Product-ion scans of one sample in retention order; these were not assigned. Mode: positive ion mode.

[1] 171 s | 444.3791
	ion 444.3758: 100.0
	ion 427.3749: 4.0
	ion 427.3439: 2.8
	ion 427.3076: 13.8
	ion 315.1816: 7.3
	ion 277.2151: 1.4
	ion 237.1885: 0.8
	ion 209.1347: 0.8
	ion 203.1226: 0.8
	ion 165.0911: 1.1
	ion 121.1012: 0.6
	ion 102.1304: 2.9
	ion 100.1071: 0.8
	ion 89.0599: 0.5
	ion 88.1156: 1.8
	ion 87.0383: 1.5
	ion 85.0285: 3.0
	ion 60.0892: 0.8
	ion 59.0629: 16.9

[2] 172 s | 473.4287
	ion 473.4277: 100.0
	ion 430.3010: 61.2
	ion 429.2715: 4.9
	ion 428.3143: 3.3
	ion 413.2684: 22.6
	ion 413.2324: 4.8
	ion 412.2900: 8.1
	ion 411.2866: 1.6
	ion 350.3299: 10.4
	ion 161.0166: 12.9
	ion 88.1119: 39.0
	ion 88.0750: 2.2
	ion 85.0301: 2.2
	ion 59.0633: 5.8

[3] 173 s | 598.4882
	ion 598.4846: 100.0
	ion 581.4595: 28.2
	ion 540.3830: 1.1
	ion 539.3302: 1.1
	ion 539.3013: 2.5
	ion 343.3165: 3.3
	ion 327.1974: 0.6
	ion 309.1883: 1.0
	ion 299.2926: 2.3
	ion 294.3300: 0.8
	ion 283.1811: 0.8
	ion 242.2462: 1.5
	ion 221.1347: 1.2
	ion 211.2414: 1.4
	ion 177.1170: 1.2
	ion 177.1054: 1.4
	ion 133.0868: 4.0
	ion 104.1096: 0.7
	ion 89.0610: 3.3

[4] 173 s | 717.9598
	ion 717.9600: 93.1
	ion 597.2176: 11.5
	ion 541.1854: 24.5
	ion 504.2733: 2.6
	ion 466.3555: 3.8
	ion 466.3300: 100.0
	ion 466.3098: 16.1
	ion 461.2451: 10.1
	ion 448.3137: 49.6
	ion 443.2151: 21.0
	ion 412.2360: 4.8
	ion 312.3305: 18.7
	ion 294.3183: 20.5
	ion 184.0714: 3.2

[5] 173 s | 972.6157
	ion 972.6021: 100.0
	ion 930.5167: 11.3
	ion 911.5154: 6.0
	ion 869.5060: 1.5
	ion 869.4525: 11.7
	ion 868.5082: 13.1
	ion 850.4976: 2.9
	ion 546.3542: 3.5
	ion 510.4041: 7.8
	ion 489.2901: 3.3
	ion 488.3142: 39.9
	ion 466.3157: 8.5
	ion 445.2652: 9.4
	ion 427.2692: 5.1

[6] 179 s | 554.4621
	ion 554.4619: 69.5
	ion 537.4356: 18.3
	ion 537.1510: 12.6
	ion 519.4243: 2.1
	ion 519.1440: 4.6
	ion 371.1004: 100.0
	ion 355.0680: 67.7
	ion 341.0157: 3.3
	ion 327.1957: 3.0
	ion 297.0835: 5.8
	ion 281.0500: 19.4
	ion 267.0001: 15.9
	ion 223.0633: 24.8
	ion 207.0322: 9.8
	ion 133.0832: 3.1

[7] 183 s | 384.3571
	ion 367.3557: 13.1
	ion 367.2688: 13.9
	ion 366.3276: 3.3
	ion 366.0549: 2.4
	ion 349.3018: 4.6
	ion 326.2922: 2.9
	ion 325.2262: 2.9
	ion 324.2276: 100.0
	ion 324.0004: 4.6
	ion 323.2349: 10.5
	ion 323.2166: 10.1
	ion 310.2181: 5.6
	ion 297.2265: 4.4
	ion 288.9387: 2.7
	ion 285.1913: 4.3
	ion 255.1244: 19.7
	ion 227.1317: 10.4
	ion 193.0788: 2.7
	ion 165.0871: 3.3
	ion 163.1143: 2.9
	ion 121.0649: 2.5
	ion 102.1296: 17.2
	ion 101.1177: 3.6
	ion 100.1108: 3.0
	ion 88.1133: 15.4
	ion 81.0719: 3.9
	ion 59.0625: 42.8
	ion 57.0736: 4.1

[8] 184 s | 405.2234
	ion 388.3394: 17.0
	ion 388.1889: 20.3
	ion 387.3404: 13.5
	ion 370.3134: 16.6
	ion 326.8839: 12.4
	ion 323.2299: 100.0
	ion 322.2346: 24.7
	ion 246.1953: 8.1
	ion 244.1813: 16.1
	ion 241.0233: 19.1
	ion 240.9982: 8.0
	ion 228.1801: 7.8
	ion 209.1411: 9.9
	ion 193.1572: 7.2
	ion 182.9827: 7.0
	ion 154.0891: 4.3
	ion 125.1015: 5.8
	ion 99.0896: 3.4
	ion 96.0905: 6.7
	ion 88.1150: 16.7
	ion 81.0746: 6.2
	ion 59.0675: 10.6

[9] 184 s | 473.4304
	ion 473.4289: 100.0
	ion 413.2682: 14.6
	ion 88.1132: 79.1
	ion 88.0772: 2.4

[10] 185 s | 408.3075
	ion 408.3069: 100.0
	ion 406.2908: 23.2
	ion 391.2855: 37.8
	ion 367.2858: 3.9
	ion 362.3038: 20.3
	ion 294.1714: 2.3
	ion 279.1599: 12.5
	ion 278.2158: 2.3
	ion 266.1723: 26.1
	ion 250.1764: 78.3
	ion 249.1679: 2.9
	ion 248.1608: 6.3
	ion 222.1896: 3.6
	ion 221.1738: 56.1
	ion 220.1647: 6.6
	ion 206.1500: 6.9
	ion 192.1372: 6.7
	ion 178.1288: 2.6
	ion 167.0327: 10.8
	ion 164.1064: 6.5
	ion 150.0880: 5.3
	ion 149.0233: 72.9
	ion 136.0693: 2.1
	ion 122.0585: 3.8
	ion 113.1344: 4.4
	ion 94.0268: 7.1
	ion 81.0193: 10.4
	ion 71.0879: 2.2

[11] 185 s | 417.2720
	ion 417.2751: 100.0
	ion 400.3386: 5.2
	ion 399.3157: 16.3
	ion 382.3050: 1.5
	ion 381.2932: 15.2
	ion 353.3254: 4.2
	ion 335.1262: 4.1
	ion 109.0612: 2.3
	ion 89.1167: 4.9
	ion 88.1120: 9.5

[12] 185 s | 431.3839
	ion 371.1801: 32.0
	ion 312.2921: 100.0
	ion 311.3042: 12.2
	ion 311.2861: 36.7
	ion 244.1939: 17.3
	ion 226.1917: 8.3
	ion 211.1694: 4.0
	ion 209.1734: 8.0
	ion 198.1823: 29.2
	ion 173.1343: 7.3
	ion 125.1012: 9.3
	ion 123.0534: 6.1
	ion 121.1002: 9.1
	ion 109.1017: 11.6
	ion 102.1330: 5.6
	ion 88.1150: 15.6
	ion 81.0680: 10.0

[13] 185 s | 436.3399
	ion 419.3288: 11.3
	ion 419.3123: 15.0
	ion 391.3391: 14.5
	ion 391.2891: 100.0
	ion 391.2681: 14.5
	ion 367.2828: 3.5
	ion 353.1915: 6.9
	ion 293.1712: 3.1
	ion 279.1606: 46.0
	ion 167.0330: 4.6
	ion 165.0303: 4.7
	ion 149.0429: 11.2
	ion 149.0222: 86.5
	ion 142.1393: 8.7
	ion 127.0122: 4.1
	ion 124.9998: 3.1
	ion 102.1253: 7.4
	ion 88.1151: 13.8

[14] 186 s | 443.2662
	ion 443.2640: 40.0
	ion 425.3738: 8.0
	ion 383.2473: 25.0
	ion 341.2317: 2.7
	ion 323.2249: 100.0
	ion 309.2093: 27.6
	ion 256.2642: 2.1

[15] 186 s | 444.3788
	ion 444.3841: 100.0
	ion 427.4131: 2.4
	ion 427.3707: 4.5
	ion 427.3000: 8.6
	ion 426.3742: 6.5
	ion 384.2776: 5.5
	ion 384.2516: 19.5
	ion 383.2877: 2.2
	ion 383.2436: 4.4
	ion 342.2390: 2.5
	ion 324.2292: 85.0
	ion 323.2252: 28.7
	ion 315.1815: 4.9
	ion 310.2156: 27.0
	ion 309.2098: 8.6
	ion 257.2723: 2.5
	ion 185.1138: 2.8
	ion 102.1276: 1.7
	ion 100.1127: 28.4
	ion 59.0627: 24.9

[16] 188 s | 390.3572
	ion 373.3394: 2.1
	ion 373.2961: 8.2
	ion 373.2563: 8.2
	ion 373.1976: 6.2
	ion 372.3079: 8.2
	ion 355.2855: 54.5
	ion 355.2394: 8.0
	ion 349.0730: 21.8
	ion 330.2469: 100.0
	ion 329.2490: 8.7
	ion 329.2328: 2.9
	ion 316.2236: 3.8
	ion 313.2740: 43.7
	ion 307.2111: 5.6
	ion 307.1772: 5.6
	ion 269.9698: 3.5
	ion 239.2332: 7.4
	ion 229.1819: 3.2
	ion 207.0894: 4.6
	ion 147.1143: 2.6
	ion 117.0559: 4.6
	ion 117.0517: 2.3
	ion 104.9936: 3.3
	ion 100.1082: 3.2
	ion 69.0706: 2.6
	ion 57.0761: 2.4

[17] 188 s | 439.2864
	ion 422.3594: 3.0
	ion 422.2734: 31.1
	ion 421.4193: 3.7
	ion 398.2320: 2.9
	ion 379.3049: 6.3
	ion 379.2289: 14.3
	ion 379.2032: 2.8
	ion 351.3022: 6.7
	ion 338.2024: 100.0
	ion 336.1893: 5.6
	ion 323.2253: 6.1
	ion 170.0306: 3.3
	ion 169.0250: 23.7
	ion 113.0000: 3.7
	ion 89.0634: 2.0
	ion 59.0620: 2.8

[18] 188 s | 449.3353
	ion 449.3350: 100.0
	ion 414.3379: 4.0
	ion 407.2612: 2.3
	ion 393.2091: 1.3
	ion 389.2576: 44.1
	ion 376.3243: 5.1
	ion 376.2932: 1.9
	ion 367.2850: 38.8
	ion 329.2494: 1.8
	ion 315.2216: 6.1
	ion 307.2483: 2.9
	ion 304.1580: 2.3
	ion 133.0995: 1.1
	ion 123.1150: 1.1
	ion 121.1035: 1.1
	ion 104.9917: 5.4
	ion 59.0633: 36.2

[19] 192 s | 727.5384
	ion 727.5385: 7.7
	ion 667.5156: 100.0
	ion 607.4911: 18.9
	ion 443.2639: 18.3
	ion 383.2490: 5.6
	ion 323.2238: 14.2
	ion 309.2098: 15.1

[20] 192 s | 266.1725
	ion 266.1725: 100.0
	ion 248.2405: 1.5
	ion 238.1863: 4.3
	ion 231.1306: 2.8
	ion 224.1815: 4.2
	ion 224.1586: 11.8
	ion 224.1380: 5.6
	ion 224.1101: 2.8
	ion 194.0761: 3.9
	ion 182.0964: 3.8
	ion 146.0148: 1.1
	ion 123.0794: 3.1
	ion 123.0693: 2.1
	ion 123.0238: 4.1
	ion 121.1020: 3.1
	ion 121.0243: 1.0
	ion 101.0569: 0.9
	ion 81.0719: 3.3
	ion 69.0662: 0.8
	ion 59.0521: 2.9

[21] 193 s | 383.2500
	ion 383.2499: 17.8
	ion 341.2339: 2.7
	ion 324.2343: 3.3
	ion 323.2255: 100.0

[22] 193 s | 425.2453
	ion 425.2399: 4.8
	ion 408.4180: 15.7
	ion 408.3325: 4.7
	ion 384.2568: 4.6
	ion 384.2303: 9.9
	ion 383.2247: 12.1
	ion 367.2903: 6.7
	ion 365.2840: 4.4
	ion 352.3385: 8.5
	ion 351.3591: 7.3
	ion 351.3452: 10.2
	ion 351.3254: 4.4
	ion 343.1962: 11.5
	ion 342.2455: 5.0
	ion 338.1756: 4.3
	ion 324.2259: 100.0
	ion 323.2220: 40.1
	ion 286.3089: 5.2
	ion 286.2887: 3.9
	ion 285.2924: 5.2
	ion 240.1705: 3.6
	ion 239.1428: 5.4
	ion 238.1487: 11.6
	ion 237.1484: 3.6
	ion 124.1221: 6.5
	ion 123.1153: 6.9
	ion 84.0829: 5.7
	ion 58.0673: 3.2

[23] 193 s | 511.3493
	ion 511.3519: 100.0
	ion 509.7621: 0.8
	ion 494.3157: 1.5
	ion 467.3065: 2.9
	ion 451.2891: 5.8
	ion 451.2621: 2.2
	ion 407.2793: 3.4
	ion 391.2639: 8.4
	ion 370.3644: 2.0
	ion 370.3433: 11.4
	ion 184.0717: 3.7
	ion 89.1268: 1.0
	ion 88.1108: 1.0
	ion 59.0635: 19.3

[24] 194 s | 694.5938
	ion 634.4899: 3.2
	ion 579.5295: 16.3
	ion 367.2795: 22.9
	ion 350.3025: 100.0

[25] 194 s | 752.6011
	ion 752.5959: 52.5
	ion 750.1082: 7.0
	ion 735.4526: 8.9
	ion 692.4862: 5.7
	ion 692.3979: 4.8
	ion 689.5049: 19.6
	ion 648.4733: 6.5
	ion 468.2304: 6.8
	ion 443.2581: 3.1
	ion 408.3076: 100.0
	ion 407.3074: 7.3
	ion 391.2843: 39.9
	ion 367.2878: 13.5
	ion 367.2693: 6.6
	ion 362.2992: 28.4
	ion 295.1770: 5.2
	ion 294.1774: 3.1
	ion 294.1546: 3.7
	ion 278.2054: 3.6
	ion 266.1713: 16.7
	ion 250.1769: 32.8
	ion 249.2099: 4.0
	ion 249.1671: 3.7
	ion 221.1764: 41.4
	ion 220.1650: 9.7
	ion 167.0314: 5.6
	ion 164.1034: 4.2
	ion 149.0212: 7.9

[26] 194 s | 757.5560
	ion 757.5491: 51.7
	ion 697.5178: 2.2
	ion 413.2664: 100.0
	ion 367.2884: 5.3
	ion 301.1389: 2.3

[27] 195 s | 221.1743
	ion 203.1098: 100.0
	ion 203.0804: 19.0
	ion 143.0581: 40.0
	ion 101.0139: 40.3
	ion 100.9726: 50.4
	ion 98.9757: 13.3
	ion 88.1142: 12.5
	ion 84.0937: 12.3
	ion 83.0013: 57.8
	ion 59.0614: 5.1

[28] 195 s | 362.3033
	ion 345.2993: 58.4
	ion 327.2902: 100.0
	ion 271.2735: 2.1
	ion 271.2609: 4.1
	ion 253.2516: 22.5
	ion 241.9866: 4.3
	ion 235.2399: 3.5
	ion 123.1194: 4.3
	ion 97.1019: 2.6
	ion 95.0863: 3.2
	ion 83.0866: 3.5
	ion 71.0878: 2.1
	ion 57.0721: 2.3

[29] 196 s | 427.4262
	ion 409.3805: 15.2
	ion 409.3545: 7.6
	ion 385.1999: 14.8
	ion 367.3789: 100.0
	ion 367.2896: 14.4
	ion 366.3827: 14.4
	ion 349.3611: 9.4
	ion 340.2265: 4.6
	ion 328.3140: 22.4
	ion 323.0303: 13.5
	ion 307.2537: 41.8
	ion 213.1092: 14.7
	ion 185.1185: 6.8
	ion 175.0442: 10.0
	ion 123.1218: 2.8
	ion 101.1095: 7.6
	ion 100.1143: 77.2
	ion 88.1162: 11.8
	ion 83.0869: 26.3
	ion 59.0669: 5.8

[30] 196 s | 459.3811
	ion 459.3755: 100.0
	ion 425.3736: 48.0
	ion 412.3780: 90.6
	ion 399.2584: 27.1
	ion 399.2355: 15.5
	ion 399.1791: 38.7
	ion 378.3730: 15.1
	ion 256.2612: 44.1
	ion 132.1406: 6.7
	ion 123.1154: 15.1
	ion 74.1014: 50.3

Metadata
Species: Mus musculus
Enos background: +/+
Material: sciatic nerve
Genotype: db/m
Health: control
Project: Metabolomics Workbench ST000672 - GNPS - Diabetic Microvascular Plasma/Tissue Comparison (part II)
